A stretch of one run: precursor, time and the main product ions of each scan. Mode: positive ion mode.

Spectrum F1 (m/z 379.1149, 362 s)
98.9825 (int. 14)
105.0332 (int. 23)
125.0610 (int. 11)
161.0423 (int. 13)
163.0706 (int. 100)
337.2019 (int. 18)
355.2149 (int. 20)
356.1836 (int. 13)
377.2209 (int. 14)
379.1096 (int. 69)

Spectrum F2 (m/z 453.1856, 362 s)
105.0332 (int. 4)
225.1599 (int. 4)
275.2000 (int. 3)
337.1890 (int. 3)
338.1927 (int. 3)
417.2930 (int. 4)
435.2872 (int. 7)
451.2435 (int. 5)
451.2977 (int. 4)
453.1840 (int. 100)

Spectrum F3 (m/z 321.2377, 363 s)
97.0959 (int. 12)
125.1303 (int. 17)
137.0033 (int. 16)
155.0647 (int. 13)
223.1271 (int. 17)
263.2304 (int. 24)
281.1893 (int. 7)
282.2514 (int. 5)
303.1952 (int. 14)
321.2393 (int. 100)

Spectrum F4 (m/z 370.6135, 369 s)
105.0340 (int. 42)
116.0765 (int. 6)
163.0747 (int. 100)
197.1109 (int. 6)
270.0158 (int. 6)
293.0288 (int. 5)
315.0584 (int. 6)
316.9986 (int. 7)
354.3438 (int. 6)
368.1405 (int. 18)

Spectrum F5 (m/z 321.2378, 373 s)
153.1297 (int. 3)
171.1390 (int. 3)
175.1399 (int. 4)
238.1756 (int. 3)
263.2383 (int. 12)
281.2343 (int. 5)
282.2426 (int. 3)
303.2325 (int. 3)
303.2676 (int. 3)
321.2354 (int. 100)

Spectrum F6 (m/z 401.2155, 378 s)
163.0722 (int. 15)
169.0125 (int. 42)
187.0219 (int. 100)
215.0162 (int. 54)
216.0137 (int. 17)
243.0857 (int. 16)
271.0789 (int. 74)
299.1521 (int. 34)
365.3044 (int. 14)
399.2744 (int. 24)

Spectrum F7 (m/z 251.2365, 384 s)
95.0832 (int. 88)
107.0821 (int. 28)
111.0707 (int. 29)
119.0890 (int. 36)
169.1566 (int. 100)
171.1674 (int. 27)
209.1853 (int. 29)
217.1945 (int. 40)
225.2237 (int. 71)
233.2272 (int. 27)

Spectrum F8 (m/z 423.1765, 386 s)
121.0992 (int. 4)
130.0913 (int. 4)
175.1111 (int. 3)
254.0640 (int. 4)
301.1542 (int. 5)
408.3502 (int. 5)
421.2171 (int. 14)
421.2886 (int. 12)
421.3544 (int. 4)
423.1753 (int. 100)

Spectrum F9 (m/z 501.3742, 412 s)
117.0897 (int. 2)
137.0938 (int. 2)
175.1307 (int. 2)
233.1764 (int. 2)
262.0917 (int. 2)
262.2051 (int. 2)
309.1538 (int. 3)
499.1548 (int. 3)
499.3543 (int. 4)
501.3732 (int. 100)

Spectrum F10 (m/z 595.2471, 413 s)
133.0846 (int. 14)
177.1105 (int. 8)
355.2825 (int. 5)
359.3020 (int. 9)
375.1375 (int. 16)
415.2519 (int. 18)
593.3394 (int. 6)
593.3926 (int. 5)
593.4603 (int. 6)
595.2496 (int. 100)

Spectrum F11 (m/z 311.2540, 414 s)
129.0976 (int. 3)
141.1197 (int. 3)
149.0397 (int. 3)
165.1280 (int. 3)
184.9320 (int. 3)
185.1236 (int. 2)
237.1884 (int. 2)
293.2374 (int. 4)
311.2563 (int. 100)

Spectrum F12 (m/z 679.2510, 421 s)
249.1150 (int. 3)
337.1041 (int. 49)
338.1032 (int. 5)
365.1340 (int. 100)
366.1376 (int. 22)
367.1453 (int. 4)
677.2589 (int. 2)
677.3080 (int. 3)
677.4771 (int. 59)

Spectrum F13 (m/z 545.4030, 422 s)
159.1384 (int. 1)
233.0800 (int. 3)
267.1165 (int. 2)
291.2272 (int. 2)
337.0446 (int. 2)
337.1051 (int. 9)
338.1030 (int. 5)
526.4091 (int. 2)
543.3763 (int. 3)
545.4036 (int. 100)

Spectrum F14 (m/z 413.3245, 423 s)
135.1180 (int. 3)
161.1008 (int. 4)
161.1333 (int. 3)
163.1051 (int. 3)
175.1106 (int. 3)
177.1621 (int. 3)
247.2087 (int. 3)
395.3067 (int. 3)
411.3555 (int. 26)
413.3211 (int. 100)

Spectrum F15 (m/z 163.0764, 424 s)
105.0337 (int. 16)
163.0748 (int. 100)

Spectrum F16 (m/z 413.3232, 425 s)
109.0953 (int. 2)
149.0995 (int. 2)
175.0995 (int. 3)
182.1039 (int. 2)
245.2350 (int. 2)
397.3343 (int. 2)
411.2151 (int. 2)
411.3093 (int. 4)
411.3535 (int. 13)
413.3216 (int. 100)

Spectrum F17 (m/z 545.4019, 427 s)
117.0900 (int. 20)
208.1064 (int. 5)
267.1121 (int. 6)
337.0442 (int. 6)
337.1003 (int. 43)
338.0951 (int. 8)
339.1075 (int. 7)
371.2428 (int. 6)
447.2959 (int. 6)
545.4003 (int. 100)

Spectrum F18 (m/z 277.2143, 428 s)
129.0687 (int. 100)
175.1498 (int. 98)
205.0998 (int. 35)
233.0944 (int. 56)
233.1337 (int. 46)

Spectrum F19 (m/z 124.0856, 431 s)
123.1168 (int. 10)
123.9508 (int. 13)
124.0333 (int. 15)
124.0868 (int. 100)

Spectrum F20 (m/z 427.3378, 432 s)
111.1165 (int. 60)
123.1167 (int. 47)
196.1026 (int. 48)
225.1642 (int. 80)
381.3170 (int. 100)
410.3478 (int. 52)
411.3207 (int. 44)
412.3640 (int. 45)
425.2878 (int. 44)
425.3277 (int. 66)

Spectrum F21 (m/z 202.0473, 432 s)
201.0733 (int. 25)
201.1509 (int. 17)
202.0502 (int. 100)

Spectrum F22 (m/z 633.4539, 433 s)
137.1383 (int. 1)
228.2483 (int. 1)
337.1094 (int. 2)
365.1305 (int. 2)
369.3238 (int. 1)
541.3605 (int. 1)
613.4724 (int. 1)
631.3071 (int. 1)
631.4203 (int. 4)
633.4539 (int. 100)

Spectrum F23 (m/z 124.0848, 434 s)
124.0186 (int. 23)
124.0859 (int. 100)
124.1380 (int. 4)
124.1686 (int. 11)

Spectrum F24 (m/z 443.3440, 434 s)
255.1496 (int. 47)
281.2565 (int. 49)
339.2576 (int. 48)
371.3494 (int. 48)
383.1996 (int. 48)
425.2918 (int. 80)
427.3558 (int. 100)
432.3675 (int. 48)
441.3127 (int. 50)
441.3779 (int. 70)

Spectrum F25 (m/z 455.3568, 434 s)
215.1688 (int. 4)
325.2849 (int. 6)
413.3697 (int. 8)
421.3448 (int. 7)
435.3306 (int. 6)
437.3225 (int. 10)
437.3667 (int. 4)
439.3491 (int. 18)
440.3518 (int. 4)
455.3502 (int. 100)

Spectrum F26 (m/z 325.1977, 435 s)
116.0709 (int. 6)
125.1382 (int. 6)
141.1602 (int. 8)
167.1414 (int. 6)
209.0996 (int. 6)
242.1971 (int. 6)
265.2511 (int. 10)
307.2783 (int. 6)
323.2601 (int. 13)
325.2021 (int. 100)

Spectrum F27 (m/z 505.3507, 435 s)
101.0391 (int. 4)
227.1295 (int. 3)
233.2373 (int. 4)
292.1270 (int. 4)
468.3767 (int. 3)
487.3789 (int. 3)
503.3157 (int. 5)
503.3568 (int. 11)
503.3984 (int. 6)
505.3534 (int. 100)

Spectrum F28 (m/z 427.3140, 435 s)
169.1281 (int. 11)
217.1701 (int. 10)
243.2111 (int. 10)
392.3231 (int. 10)
409.3370 (int. 17)
411.3238 (int. 11)
411.3675 (int. 27)
425.3055 (int. 20)
425.3893 (int. 10)
427.3108 (int. 100)

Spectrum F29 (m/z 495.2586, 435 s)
291.1920 (int. 2)
383.1267 (int. 3)
429.3472 (int. 2)
439.1947 (int. 9)
440.1987 (int. 2)
457.3350 (int. 2)
479.3792 (int. 3)
493.2346 (int. 3)
493.3265 (int. 12)
495.2569 (int. 100)

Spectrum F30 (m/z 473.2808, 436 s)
169.0811 (int. 22)
185.0035 (int. 19)
204.0198 (int. 19)
231.0125 (int. 26)
261.0997 (int. 19)
287.0702 (int. 34)
315.1436 (int. 51)
343.1378 (int. 31)
371.2083 (int. 26)
471.3396 (int. 100)

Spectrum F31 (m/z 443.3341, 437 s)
175.1216 (int. 8)
191.0779 (int. 9)
233.0807 (int. 14)
259.0347 (int. 11)
377.3378 (int. 8)
425.3468 (int. 16)
427.3317 (int. 8)
441.3166 (int. 18)
441.3782 (int. 12)
443.3343 (int. 100)

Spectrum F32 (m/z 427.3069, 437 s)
188.1174 (int. 11)
214.1711 (int. 10)
251.1763 (int. 12)
323.2932 (int. 12)
381.3160 (int. 16)
393.3690 (int. 11)
411.3676 (int. 12)
425.2952 (int. 13)
425.3425 (int. 10)
427.3038 (int. 100)

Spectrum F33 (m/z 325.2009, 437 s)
97.1040 (int. 13)
111.0861 (int. 7)
115.0763 (int. 9)
135.1176 (int. 8)
186.1558 (int. 7)
186.2269 (int. 8)
199.1703 (int. 9)
221.1248 (int. 7)
291.2659 (int. 13)
325.1967 (int. 100)

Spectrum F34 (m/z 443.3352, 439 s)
109.0997 (int. 27)
123.1160 (int. 19)
161.0959 (int. 12)
179.0649 (int. 17)
259.1505 (int. 14)
425.2959 (int. 12)
425.3304 (int. 15)
425.3698 (int. 15)
441.3367 (int. 21)
443.3328 (int. 100)

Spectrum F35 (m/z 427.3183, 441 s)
161.1372 (int. 74)
189.1272 (int. 64)
195.1045 (int. 58)
197.1431 (int. 59)
202.1446 (int. 69)
240.2290 (int. 77)
392.3507 (int. 62)
407.3548 (int. 65)
411.3595 (int. 100)
425.3194 (int. 98)

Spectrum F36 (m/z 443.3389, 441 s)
159.0731 (int. 8)
175.1173 (int. 11)
197.1113 (int. 8)
315.2276 (int. 8)
391.3265 (int. 8)
409.3387 (int. 8)
425.3017 (int. 10)
427.3610 (int. 10)
441.3052 (int. 19)
443.3381 (int. 100)

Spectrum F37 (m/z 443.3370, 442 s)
134.0612 (int. 9)
167.1446 (int. 9)
193.1886 (int. 9)
203.0710 (int. 8)
241.1476 (int. 9)
265.2401 (int. 10)
333.0648 (int. 12)
389.1654 (int. 9)
441.3109 (int. 33)
443.3351 (int. 100)

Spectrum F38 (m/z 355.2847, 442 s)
95.0141 (int. 57)
109.0635 (int. 73)
147.0865 (int. 63)
225.0467 (int. 53)
246.1203 (int. 66)
253.2207 (int. 50)
263.2173 (int. 59)
331.3121 (int. 100)
332.3077 (int. 53)
353.2640 (int. 66)

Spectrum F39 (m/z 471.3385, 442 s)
159.0684 (int. 42)
181.1276 (int. 65)
203.1172 (int. 48)
212.9996 (int. 42)
261.1092 (int. 96)
265.1334 (int. 50)
399.2044 (int. 43)
454.3360 (int. 46)
469.3038 (int. 46)
469.3447 (int. 100)

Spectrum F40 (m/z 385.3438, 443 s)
133.1029 (int. 18)
136.1172 (int. 18)
159.1176 (int. 19)
161.1313 (int. 18)
164.1219 (int. 22)
177.1301 (int. 25)
227.1535 (int. 21)
367.3126 (int. 40)
383.2753 (int. 80)
385.3474 (int. 100)

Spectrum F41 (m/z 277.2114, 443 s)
154.0057 (int. 13)
155.0444 (int. 12)
218.1091 (int. 8)
233.1410 (int. 17)
241.2018 (int. 12)
259.1999 (int. 12)
261.0699 (int. 15)
275.2378 (int. 17)
277.2118 (int. 100)

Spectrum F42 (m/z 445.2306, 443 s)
161.0445 (int. 10)
193.0825 (int. 9)
315.1022 (int. 10)
333.0989 (int. 12)
389.1618 (int. 13)
411.3707 (int. 13)
425.3290 (int. 10)
443.2932 (int. 74)
443.3366 (int. 100)
445.2287 (int. 48)

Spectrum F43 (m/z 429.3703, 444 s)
121.1012 (int. 18)
187.1487 (int. 23)
203.1373 (int. 15)
210.1797 (int. 16)
229.1433 (int. 27)
327.2603 (int. 15)
411.3546 (int. 39)
427.3174 (int. 35)
427.3497 (int. 22)
429.3668 (int. 100)

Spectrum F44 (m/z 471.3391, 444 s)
109.1011 (int. 78)
189.1161 (int. 100)
193.1558 (int. 52)
217.1320 (int. 62)
229.1183 (int. 52)
233.0797 (int. 72)
261.0928 (int. 85)
274.1394 (int. 52)
282.9981 (int. 57)
354.2885 (int. 79)

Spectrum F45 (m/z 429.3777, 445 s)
79.0933 (int. 9)
188.1539 (int. 8)
257.1862 (int. 9)
271.2066 (int. 11)
393.3421 (int. 10)
411.3549 (int. 30)
413.3388 (int. 21)
427.2990 (int. 19)
427.3390 (int. 25)
429.3719 (int. 100)

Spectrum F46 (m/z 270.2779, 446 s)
85.1036 (int. 9)
88.0780 (int. 6)
100.0750 (int. 6)
139.1128 (int. 6)
200.1955 (int. 4)
209.2236 (int. 4)
212.1724 (int. 3)
251.2399 (int. 5)
252.2412 (int. 3)
270.2754 (int. 100)

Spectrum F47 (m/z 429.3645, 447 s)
111.1151 (int. 27)
118.0905 (int. 28)
135.1247 (int. 22)
253.1946 (int. 33)
393.3573 (int. 50)
411.3596 (int. 44)
413.3291 (int. 26)
427.2991 (int. 98)
427.3414 (int. 38)
429.3664 (int. 100)

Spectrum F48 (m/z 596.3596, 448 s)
180.9881 (int. 53)
216.9899 (int. 39)
219.0062 (int. 19)
234.9926 (int. 29)
237.0461 (int. 19)
262.9942 (int. 80)
319.0604 (int. 35)
505.2680 (int. 22)
579.3279 (int. 100)
580.3371 (int. 26)

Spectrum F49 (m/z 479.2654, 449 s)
141.0490 (int. 6)
189.1695 (int. 6)
255.1498 (int. 6)
267.0808 (int. 7)
411.2812 (int. 7)
414.3459 (int. 6)
423.1957 (int. 20)
424.2206 (int. 8)
459.2701 (int. 6)
479.2634 (int. 100)

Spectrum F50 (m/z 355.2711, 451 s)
97.1034 (int. 100)
135.1059 (int. 67)
191.1736 (int. 68)
237.2178 (int. 56)
240.0728 (int. 82)
313.2848 (int. 72)
331.2774 (int. 99)
331.3084 (int. 60)
332.2844 (int. 65)
353.2384 (int. 62)

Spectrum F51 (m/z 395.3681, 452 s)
85.1036 (int. 41)
100.9292 (int. 57)
123.1203 (int. 47)
133.0940 (int. 79)
145.1046 (int. 100)
147.1142 (int. 53)
173.0039 (int. 66)
185.1199 (int. 54)
245.2300 (int. 49)
271.1998 (int. 49)

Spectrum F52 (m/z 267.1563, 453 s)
153.1308 (int. 90)
192.1423 (int. 92)
251.2019 (int. 100)

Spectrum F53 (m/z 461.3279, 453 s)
111.1082 (int. 23)
185.1283 (int. 17)
207.1800 (int. 17)
299.2052 (int. 20)
326.1898 (int. 18)
397.3622 (int. 18)
443.3261 (int. 100)
444.3248 (int. 19)
459.3907 (int. 32)
461.3259 (int. 75)

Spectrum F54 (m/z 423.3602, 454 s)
133.0897 (int. 35)
175.1509 (int. 42)
180.9921 (int. 100)
201.1645 (int. 45)
245.2286 (int. 37)
255.2075 (int. 47)
405.3495 (int. 91)
421.2008 (int. 48)
421.2819 (int. 36)
421.3232 (int. 41)

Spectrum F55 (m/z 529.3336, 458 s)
177.0590 (int. 46)
179.0654 (int. 99)
205.0439 (int. 46)
223.0547 (int. 90)
251.0507 (int. 55)
325.1266 (int. 82)
326.1351 (int. 34)
381.1808 (int. 100)
526.3804 (int. 51)
527.3951 (int. 38)

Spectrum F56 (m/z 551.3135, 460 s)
101.0647 (int. 9)
361.2471 (int. 11)
379.1082 (int. 10)
449.2559 (int. 10)
451.2587 (int. 9)
495.2478 (int. 12)
549.2939 (int. 8)
549.3765 (int. 11)
549.4696 (int. 8)
551.3177 (int. 100)

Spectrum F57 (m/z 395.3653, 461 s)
105.0606 (int. 67)
171.1239 (int. 59)
179.1709 (int. 66)
201.1711 (int. 69)
207.1354 (int. 65)
207.2046 (int. 77)
241.2063 (int. 66)
261.2346 (int. 58)
393.2928 (int. 70)
393.3335 (int. 100)

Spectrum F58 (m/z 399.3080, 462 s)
97.0671 (int. 22)
115.0741 (int. 14)
125.0540 (int. 34)
143.0705 (int. 100)
239.2296 (int. 52)
279.1666 (int. 15)
381.2593 (int. 14)
381.2935 (int. 45)
397.2915 (int. 17)
397.3761 (int. 19)

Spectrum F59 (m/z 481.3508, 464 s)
125.0973 (int. 4)
197.0982 (int. 4)
217.0573 (int. 4)
249.1508 (int. 5)
307.2239 (int. 4)
351.2180 (int. 4)
465.3967 (int. 5)
479.3227 (int. 8)
479.3552 (int. 8)
481.3510 (int. 100)

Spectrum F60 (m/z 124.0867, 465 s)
124.0622 (int. 11)
124.0867 (int. 100)
124.2653 (int. 4)

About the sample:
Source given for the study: environmental samples
Acquired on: maXis
Sample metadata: method: reverse phase C18, positive ESI, maXis II; material: soil swab near human cadaver; setting: temperate forest facility; treatment: cadaver decomposition
Dataset: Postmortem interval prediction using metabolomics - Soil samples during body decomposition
